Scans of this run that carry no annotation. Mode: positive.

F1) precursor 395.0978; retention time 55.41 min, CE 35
mz = [378.2509,377.1715,292.0988,291.1581,165.0280,148.0392,146.9211,126.9062,118.9944]
I = [7,10,5,10,4,23,100,4,4]

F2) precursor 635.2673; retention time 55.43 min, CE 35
mz = [617.3010,616.4748,591.3019,590.5638,467.3679,437.3753,301.2597]
I = [100,22,61,14,9,3,4]

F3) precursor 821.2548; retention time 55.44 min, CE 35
mz = [803.2757,735.2559,573.2679,519.1414,475.2778,433.1506,271.0929]
I = [5,3,6,100,3,8,78]

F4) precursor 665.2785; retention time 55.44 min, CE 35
mz = [647.2841,646.3903,633.3801,632.4385,621.2786,615.3195,541.1912,540.5036,525.1851,511.2939]
I = [100,23,46,25,12,15,42,11,13,10]

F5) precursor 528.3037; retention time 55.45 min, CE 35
mz = [514.2238,511.3781,510.4514,498.4836,496.2169,469.3483,423.8555,382.0264,363.1058,343.1983]
I = [26,44,100,15,17,21,15,34,33,17]

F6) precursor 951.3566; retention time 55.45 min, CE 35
mz = [933.3791,703.4359,685.4525,519.1338,433.2403,271.1658]
I = [9,8,7,100,7,33]

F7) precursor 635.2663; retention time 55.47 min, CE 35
mz = [617.1653,591.3342,590.4529,467.3407]
I = [100,53,9,9]

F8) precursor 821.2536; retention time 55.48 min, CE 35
mz = [803.3101,573.2827,519.1664,475.1591,433.1415,271.0816]
I = [4,7,100,3,9,77]

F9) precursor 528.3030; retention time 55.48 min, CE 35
mz = [519.0118,511.9558,511.2361,510.1792,485.4023,484.2107,478.5862,450.6578,366.0642,322.2061]
I = [49,26,60,100,60,30,59,34,29,36]

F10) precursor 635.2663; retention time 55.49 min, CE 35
mz = [618.2839,617.3156,592.3649,591.2694,467.2911,437.3144,301.2821]
I = [29,100,20,67,13,3,4]

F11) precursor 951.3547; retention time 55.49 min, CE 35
mz = [933.1760,703.5519,519.1693,271.0430]
I = [10,13,100,36]

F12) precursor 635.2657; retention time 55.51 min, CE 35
mz = [618.2823,617.2899,592.3041,591.3106,468.3609,467.2856,301.1060]
I = [96,100,58,70,10,14,5]

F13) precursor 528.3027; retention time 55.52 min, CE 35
mz = [509.9490,496.2488,463.2948,454.3235,357.1543,347.2408,341.7729,322.3443,271.0850,241.2342]
I = [100,41,52,66,45,70,56,46,49,45]

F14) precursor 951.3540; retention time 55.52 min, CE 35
mz = [933.3856,878.7162,703.2769,685.4157,550.6207,519.1943,433.0720,397.3517,355.3017,271.0981]
I = [11,4,18,7,4,100,4,4,3,34]

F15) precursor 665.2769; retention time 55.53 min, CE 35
mz = [647.2787,633.3054,632.3165,621.2562,615.3636,603.2941,541.2525,525.4022,509.2390,507.3533]
I = [100,32,6,18,9,5,25,4,3,4]

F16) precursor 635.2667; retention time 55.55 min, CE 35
mz = [618.2872,617.3038,592.3058,591.2627,468.3065,467.3558,301.2924]
I = [100,60,59,43,8,9,3]

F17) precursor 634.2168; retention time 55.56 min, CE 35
mz = [616.2991,615.3847,590.3422,589.7099,466.3069,452.7308]
I = [100,12,47,26,8,3]

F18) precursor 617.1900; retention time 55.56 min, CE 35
mz = [599.4714,598.8055,572.5071,571.3530,493.3401,480.2302,479.3799,463.2631,452.2667,451.2136]
I = [90,24,9,15,41,30,40,94,30,100]

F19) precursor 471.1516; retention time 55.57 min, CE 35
mz = [462.0451,453.3170,443.3779,433.2271,427.2366,410.2612,405.9270,358.7591,323.3062,305.3094]
I = [12,100,14,8,7,12,14,8,8,16]

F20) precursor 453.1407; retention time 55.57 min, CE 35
mz = [436.2202,435.2393,352.2094,351.1990,292.0905,291.0758,271.1451,165.0491,147.9417,146.9885]
I = [11,14,9,11,39,41,7,5,38,100]

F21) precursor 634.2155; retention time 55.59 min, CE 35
mz = [616.2153,590.3857,589.5441,466.4047,452.9957]
I = [100,49,9,5,7]

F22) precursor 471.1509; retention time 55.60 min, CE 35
mz = [453.1511,452.1982,441.0087,437.3961,435.2453,427.5246,425.2579,390.1700,293.0079,241.1303]
I = [100,10,16,10,28,9,10,11,8,8]

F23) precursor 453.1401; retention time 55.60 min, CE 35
mz = [436.0770,435.0752,417.2241,351.1267,309.0239,292.1710,291.0714,271.1093,147.9362,146.9239]
I = [5,11,5,13,13,15,50,10,13,100]

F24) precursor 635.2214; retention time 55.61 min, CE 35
mz = [617.2936,616.3100,591.2927,590.2994,467.3711,301.1520]
I = [100,36,60,23,10,4]

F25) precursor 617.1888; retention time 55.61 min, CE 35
mz = [600.3932,599.3694,572.2827,494.1360,481.1907,480.2953,464.3123,463.3292,452.2988,451.3161]
I = [100,61,22,28,33,43,63,39,68,50]

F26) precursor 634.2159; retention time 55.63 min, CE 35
mz = [616.4151,615.5552,590.4006,589.4509,466.3046,453.0240]
I = [100,13,50,11,5,9]

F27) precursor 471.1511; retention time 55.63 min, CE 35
mz = [462.9961,453.1919,452.3580,288.6890,271.0439]
I = [4,100,10,4,5]

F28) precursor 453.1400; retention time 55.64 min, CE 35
mz = [435.1058,417.1640,351.1283,309.0865,292.1228,291.0496,271.1351,255.1183,148.0180,146.9380]
I = [13,5,13,12,7,56,10,5,9,100]

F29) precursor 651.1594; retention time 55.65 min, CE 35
mz = [565.1839,519.1550,475.2531,433.1130,271.0943]
I = [6,62,4,5,100]

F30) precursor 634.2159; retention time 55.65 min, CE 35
mz = [617.3101,616.4058,591.3622,590.3052,467.4331,466.7132]
I = [100,36,59,21,10,4]

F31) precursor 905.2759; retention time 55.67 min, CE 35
mz = [887.6589,886.9016,869.6075,740.8920,656.4090,599.4251,518.7689,453.1865,435.3311,291.1379]
I = [14,34,12,11,10,30,10,100,22,20]

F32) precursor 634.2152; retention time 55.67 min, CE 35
mz = [617.3442,616.3401,599.3873,591.2619,590.2873,467.3960,301.1771]
I = [100,59,5,54,31,9,4]

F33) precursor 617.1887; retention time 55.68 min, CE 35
mz = [600.4222,599.2360,573.5104,571.2618,493.4897,479.8282,464.3286,463.3521,452.3104,451.3030]
I = [40,100,20,20,21,33,18,64,36,76]

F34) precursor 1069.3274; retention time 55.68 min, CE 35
mz = [1041.3787,1021.5297,969.7129,886.4088,597.4624,589.1602,580.9513,562.7877]
I = [50,57,100,75,99,99,50,81]

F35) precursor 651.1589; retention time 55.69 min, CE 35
mz = [565.1254,519.2590,475.2512,433.0876,271.1133]
I = [6,66,3,6,100]

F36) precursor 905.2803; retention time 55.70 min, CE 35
mz = [887.3461,741.2657,543.2281,453.2227,435.2605,415.1291,361.0858,333.2054,291.2567]
I = [29,19,7,100,24,13,11,8,7]

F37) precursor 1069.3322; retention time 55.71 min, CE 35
mz = [1022.8818,905.3773]
I = [100,61]

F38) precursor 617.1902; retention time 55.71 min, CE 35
mz = [600.3979,599.5172,573.3437,493.2909,480.0945,479.2638,464.3547,463.4907,452.2707,451.1642]
I = [98,100,53,23,33,24,21,79,62,79]

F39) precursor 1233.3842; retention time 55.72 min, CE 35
mz = [1083.3743]
I = [100]

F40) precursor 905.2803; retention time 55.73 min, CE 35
mz = [887.0632,743.3020,740.9560,690.4871,600.0638,563.2108,454.2047,453.2249,435.1581,291.2724]
I = [15,15,16,14,14,11,42,100,13,18]

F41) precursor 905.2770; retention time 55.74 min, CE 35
mz = [887.1805,869.3321,761.4180,723.1252,453.1770,435.0268,417.3339,291.3239,288.9164]
I = [29,25,4,5,100,15,7,7,9]

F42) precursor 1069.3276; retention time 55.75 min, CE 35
mz = [1032.2170,1009.7803,845.4321]
I = [100,92,41]

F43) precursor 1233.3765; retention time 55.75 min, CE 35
mz = [827.1947,773.0569]
I = [100,53]

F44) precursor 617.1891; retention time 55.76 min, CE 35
mz = [600.3406,599.6101,596.3819,538.9747,481.1672,464.3059,463.1343,451.3104,446.2144,385.8206]
I = [74,100,8,10,37,16,37,44,10,10]

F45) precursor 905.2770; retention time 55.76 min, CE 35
mz = [893.1111,888.3970,862.6353,741.1501,603.4917,600.1328,454.2961,453.2385,373.3612,292.0179]
I = [72,100,32,52,50,90,71,72,39,32]

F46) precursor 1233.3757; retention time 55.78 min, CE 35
mz = [1214.9946]
I = [100]

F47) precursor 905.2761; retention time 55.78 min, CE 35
mz = [887.1246,650.4391,599.8817,597.2280,561.3539,542.1232,522.8491,454.3595,453.1735,436.1868]
I = [21,14,15,11,12,15,11,46,100,16]

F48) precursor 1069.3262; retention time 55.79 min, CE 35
mz = [570.5811]
I = [100]

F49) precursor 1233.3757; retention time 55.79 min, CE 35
mz = [1157.7319,934.4407,531.3381]
I = [37,53,100]

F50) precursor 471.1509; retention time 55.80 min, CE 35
mz = [457.3535,454.3288,453.2302,452.5010,435.3098,428.2878,427.4489,367.1236,345.0907,211.0706]
I = [16,100,61,14,22,14,18,14,12,64]

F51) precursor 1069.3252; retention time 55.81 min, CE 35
mz = [839.0837]
I = [100]

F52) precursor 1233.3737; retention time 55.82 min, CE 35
mz = [1175.9814,1067.7823,904.8588,875.7919,454.5369]
I = [63,100,61,61,67]

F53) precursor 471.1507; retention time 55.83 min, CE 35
mz = [457.5221,454.2326,453.2731,443.3401,436.3407,418.2159,389.9136,283.2362,261.0406,211.0432]
I = [6,52,100,6,6,6,5,7,8,17]

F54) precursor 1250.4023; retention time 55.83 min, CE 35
mz = [1249.8303]
I = [100]

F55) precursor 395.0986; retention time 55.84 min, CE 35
mz = [377.1294,291.1764,231.0652,165.0497,146.8943,126.9703,119.0041]
I = [14,11,8,3,100,3,5]

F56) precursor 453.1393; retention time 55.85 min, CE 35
mz = [435.2195,417.1606,351.1330,309.0980,291.0834,271.0678,255.1074,231.0596,164.9902,146.9186]
I = [11,4,10,14,64,8,6,5,5,100]

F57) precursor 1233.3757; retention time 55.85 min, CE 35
mz = [887.9647,840.5872]
I = [91,100]

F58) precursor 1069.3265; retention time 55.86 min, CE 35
mz = [487.5459]
I = [100]

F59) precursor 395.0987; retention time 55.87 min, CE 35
mz = [377.1513,291.1053,231.0106,165.0385,146.9224,118.9541]
I = [13,13,8,4,100,4]

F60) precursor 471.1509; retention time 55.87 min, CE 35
mz = [457.3789,454.2072,453.0995,435.3250,434.4393,407.2020,289.1514,279.2724,262.1288,211.1402]
I = [10,31,100,8,6,6,7,5,6,14]

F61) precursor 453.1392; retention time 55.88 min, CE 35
mz = [435.1537,417.1781,351.2425,309.0877,291.1151,271.0721,255.1479,231.0785,164.9556,146.9155]
I = [13,5,11,16,65,8,7,6,4,100]

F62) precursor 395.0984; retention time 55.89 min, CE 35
mz = [377.1414,291.0841,231.0178,165.0309,146.8971,118.9958]
I = [12,12,9,4,100,5]

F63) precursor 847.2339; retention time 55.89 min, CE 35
mz = [829.3224,803.4578,541.2991,453.2826,417.1772,395.2985,325.3633,292.9586,291.0435,255.1980]
I = [39,10,8,43,8,100,7,8,10,8]

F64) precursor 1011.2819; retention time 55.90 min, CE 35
mz = [711.7553,603.3829]
I = [100,90]

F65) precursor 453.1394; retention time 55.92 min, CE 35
mz = [435.1537,417.2146,351.1967,309.1149,291.1398,289.0127,271.0630,255.1182,231.0421,146.9823]
I = [11,5,12,11,61,5,8,7,8,100]

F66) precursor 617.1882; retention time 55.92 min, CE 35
mz = [599.4050,589.4485,555.4366,497.5015,491.1252,463.3387,451.2978,347.1011,309.2918,229.2370]
I = [100,13,25,15,15,54,38,22,17,12]

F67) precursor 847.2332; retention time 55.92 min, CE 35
mz = [703.0941,685.2047,683.2269,647.2624,483.0574,453.1172,435.2902,400.4896,395.2482,377.2343]
I = [33,16,24,12,21,64,15,15,100,14]

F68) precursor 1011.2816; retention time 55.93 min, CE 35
mz = [1010.7341]
I = [100]

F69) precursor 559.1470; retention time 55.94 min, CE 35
mz = [550.3973,541.3400,540.2444,525.9990,523.3130,515.4280,514.2040,486.4147,386.2268,367.2737]
I = [34,100,50,46,25,26,22,73,25,30]

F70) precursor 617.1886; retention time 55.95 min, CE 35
mz = [599.7526,599.1231,589.3725,585.3340,572.7084,491.3670,463.0972,451.1733,347.3215,301.2981]
I = [14,100,13,13,18,12,48,17,25,12]

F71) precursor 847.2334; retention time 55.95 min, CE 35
mz = [829.0070,683.2418,665.1201,647.1660,541.3377,453.3121,417.2996,395.2109,291.2239,273.0960]
I = [24,23,11,20,18,50,19,100,16,14]

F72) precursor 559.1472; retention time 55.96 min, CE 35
mz = [541.4803,540.5306,523.5004,494.4282,395.2753,392.7635,377.1769,285.7981,204.9699,201.1467]
I = [100,50,34,31,28,34,28,39,28,28]

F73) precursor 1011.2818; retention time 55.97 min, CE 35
mz = [593.2456]
I = [100]

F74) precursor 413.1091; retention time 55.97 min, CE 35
mz = [395.0560,147.0343]
I = [100,4]

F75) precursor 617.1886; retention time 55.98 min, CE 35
mz = [599.3122,571.4141,570.5276,463.2933,453.4271,451.2407,449.0815,447.2863,343.2065,301.2582]
I = [100,5,8,27,4,11,5,5,4,4]

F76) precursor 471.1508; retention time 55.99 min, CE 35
mz = [453.1653,452.3988,435.0484,398.4212,288.8948,271.1635]
I = [100,29,17,3,6,8]

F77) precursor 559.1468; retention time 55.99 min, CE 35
mz = [541.2503,540.2291,536.8799,526.4836,512.7635,443.2596,437.8528,395.3955,361.3624,215.1897]
I = [100,54,44,27,38,44,32,20,22,51]

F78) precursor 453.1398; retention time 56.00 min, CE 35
mz = [435.0357,417.1201,351.1389,309.0676,291.1268,271.1601,255.0900,231.0901,164.9947,146.9879]
I = [16,6,12,16,70,9,8,7,6,100]

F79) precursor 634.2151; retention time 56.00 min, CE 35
mz = [601.7205]
I = [100]

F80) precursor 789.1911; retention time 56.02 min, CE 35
mz = [771.0834,753.2106,727.2836,685.3278,625.1738,607.2238,541.2186,425.1725,395.2075,377.0284]
I = [33,62,33,22,22,30,20,22,100,14]

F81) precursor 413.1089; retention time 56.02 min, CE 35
mz = [395.0648]
I = [100]

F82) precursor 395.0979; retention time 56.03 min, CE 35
mz = [377.1458,291.0918,231.0732,165.0253,146.9419,119.0200]
I = [12,11,7,4,100,5]

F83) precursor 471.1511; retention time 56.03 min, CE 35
mz = [453.2212,439.3089,435.1375,425.2890,414.8348,397.4280,317.1145,288.7612,210.9968]
I = [100,5,21,9,3,4,6,9,13]

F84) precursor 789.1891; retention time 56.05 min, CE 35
mz = [771.1148,753.1099,727.1494,685.2907,625.2192,607.1811,541.1207,425.1597,395.1125,377.1214]
I = [34,69,41,26,26,34,18,24,100,16]

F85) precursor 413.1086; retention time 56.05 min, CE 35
mz = [395.0927,147.0034]
I = [100,3]

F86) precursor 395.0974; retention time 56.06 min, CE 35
mz = [377.1651,291.0882,231.1060,165.0581,147.9869,146.9221,126.9901,118.9470]
I = [12,11,5,4,7,100,3,5]

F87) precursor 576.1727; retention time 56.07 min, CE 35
mz = [558.7794,557.3909,541.3461,539.5280,486.4603,481.4409,409.3688,395.1725,299.2547,209.1819]
I = [54,62,24,12,8,11,15,100,12,11]

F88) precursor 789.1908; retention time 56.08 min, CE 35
mz = [771.0538,753.1415,727.1391,685.2976,625.1334,607.2094,541.1792,425.0512,395.2017,231.1109]
I = [35,67,38,25,24,34,26,28,100,16]

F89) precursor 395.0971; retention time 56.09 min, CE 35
mz = [377.1807,291.1021,230.9883,164.9611,147.9566,146.9404,126.9778,118.9379]
I = [13,11,7,3,5,100,3,5]

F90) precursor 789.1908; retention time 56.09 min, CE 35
mz = [771.1595,753.1243,727.2703,685.3336,625.1857,607.1660,541.1182,395.1439,377.1768,255.1154]
I = [19,35,15,16,13,16,23,100,18,11]

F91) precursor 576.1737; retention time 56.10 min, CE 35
mz = [544.3129,532.3297,395.2012]
I = [8,16,100]

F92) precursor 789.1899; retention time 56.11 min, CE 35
mz = [771.0613,753.2340,727.1786,685.2931,625.1611,607.1437,541.2183,425.0959,395.1241,231.0924]
I = [30,51,32,22,18,26,23,18,100,14]

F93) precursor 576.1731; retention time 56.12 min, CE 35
mz = [560.8264,558.4891,557.6183,516.3453,495.2813,473.3925,395.2820,349.1857,197.1494]
I = [8,30,28,16,10,17,100,15,9]

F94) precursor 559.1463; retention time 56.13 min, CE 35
mz = [401.3813,397.1194,310.9955,226.8637]
I = [100,71,100,100]

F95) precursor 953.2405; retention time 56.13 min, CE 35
mz = [935.4761]
I = [100]

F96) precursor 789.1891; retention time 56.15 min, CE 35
mz = [771.1617,753.1050,727.1713,685.2768,625.2229,607.2068,541.0733,425.1141,395.1528,231.0094]
I = [30,58,34,21,23,31,23,21,100,15]

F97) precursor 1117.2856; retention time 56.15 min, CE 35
mz = [1100.5192,1099.5228]
I = [75,100]

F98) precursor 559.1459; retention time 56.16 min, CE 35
mz = [524.4365,515.4738,483.3014,345.3304]
I = [100,86,65,100]

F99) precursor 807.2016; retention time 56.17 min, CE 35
mz = [789.8598,788.9074,775.3158,730.3759,651.4905,559.2762,519.3022,482.7198,442.8455,271.1526]
I = [10,46,17,7,10,9,100,6,9,82]

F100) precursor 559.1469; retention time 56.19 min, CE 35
mz = [541.2430,518.8849,499.0251,486.3033,455.5141,451.1630,394.4164,309.2430,296.2540]
I = [46,32,47,65,51,100,61,41,41]

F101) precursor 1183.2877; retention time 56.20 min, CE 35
mz = [1001.0630,935.1562,837.2960,788.9713,784.7906,643.1643,630.9711,541.3906,426.1595,395.2409]
I = [27,20,16,100,18,18,42,32,28,92]

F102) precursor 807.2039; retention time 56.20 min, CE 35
mz = [790.2094,789.3204,775.6075,631.4526,559.4465,519.1237,433.3609,396.1966,303.0914,271.0742]
I = [10,41,7,9,11,100,19,8,6,76]

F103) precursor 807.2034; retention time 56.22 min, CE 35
mz = [789.3994,788.7274,775.3336,765.5441,642.8545,519.2517,433.2542,375.3686,301.1966,271.0712]
I = [91,9,11,11,8,84,18,7,8,100]

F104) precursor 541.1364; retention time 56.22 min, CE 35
mz = [523.1957,495.2032,377.1706,359.0129,273.0870,255.0968,230.9955,229.0685,213.0565,187.0196]
I = [19,13,100,26,39,68,83,25,20,16]

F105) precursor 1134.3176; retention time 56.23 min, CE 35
mz = [1089.1855,717.6665]
I = [96,100]

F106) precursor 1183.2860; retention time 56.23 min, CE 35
mz = [1165.1252,1096.7854,935.1014,789.4371,788.8204,770.7952,753.0881,735.1462,540.8680,395.2344]
I = [11,27,38,20,18,15,14,16,20,100]

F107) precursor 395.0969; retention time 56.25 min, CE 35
mz = [377.2130,291.0894,231.0643,165.0101,146.9315,119.0009]
I = [12,12,10,5,100,5]

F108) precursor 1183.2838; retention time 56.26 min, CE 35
mz = [1164.9772,1139.2252,1097.1406,1001.0254,935.3157,891.2987,789.2062,771.2378,541.1461,395.1937]
I = [30,38,65,16,14,12,60,13,75,100]

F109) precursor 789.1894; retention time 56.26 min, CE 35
mz = [773.2308,772.2435,755.1708,754.1326,729.1344,608.1119,542.1205,397.1815,396.0742,395.1312]
I = [45,37,90,39,34,29,32,55,100,96]

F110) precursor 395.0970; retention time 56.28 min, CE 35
mz = [377.2185,291.0670,230.9730,165.0446,146.9356,118.9666]
I = [12,13,10,6,100,5]

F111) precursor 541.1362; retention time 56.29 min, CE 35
mz = [523.0977,495.2746,377.1025,359.0793,273.0945,255.1031,231.0780,229.1511,213.0110,187.0403]
I = [23,16,100,32,44,67,89,21,14,15]

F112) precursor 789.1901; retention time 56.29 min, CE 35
mz = [772.1273,754.1675,728.1081,686.2438,626.2516,608.2119,542.1480,396.0709,395.1235,377.0897]
I = [50,87,54,31,19,33,30,86,100,22]

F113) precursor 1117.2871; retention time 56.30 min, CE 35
mz = [600.0753]
I = [100]

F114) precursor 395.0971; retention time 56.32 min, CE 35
mz = [377.1183,291.1783,231.0929,165.0239,146.9115,126.9659,118.9844]
I = [11,11,10,6,100,3,4]

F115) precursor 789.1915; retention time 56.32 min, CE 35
mz = [772.0560,754.1305,728.1135,626.2476,608.1396,542.1340,397.1615,396.1437,395.1445,231.0582]
I = [59,75,58,24,29,21,22,100,90,20]

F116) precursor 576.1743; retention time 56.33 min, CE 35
mz = [549.6550,502.6954,429.1657,349.2330,320.8577,310.2653,260.9721]
I = [55,100,68,68,68,55,61]

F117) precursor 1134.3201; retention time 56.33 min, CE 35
mz = [1021.4807]
I = [100]

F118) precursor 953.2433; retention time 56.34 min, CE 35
mz = [792.9066]
I = [100]

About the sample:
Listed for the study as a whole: Petroselinum crispum, blank sample
Acquired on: LTQ-FT (Thermo Fisher Scientific)
Sample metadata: tissue: shoot; treatment: cultivation shelf grown, 15N labeled; cultivar: Paramount; organism: Petroselinum crispum
Title: LC-MS analysis of parsley
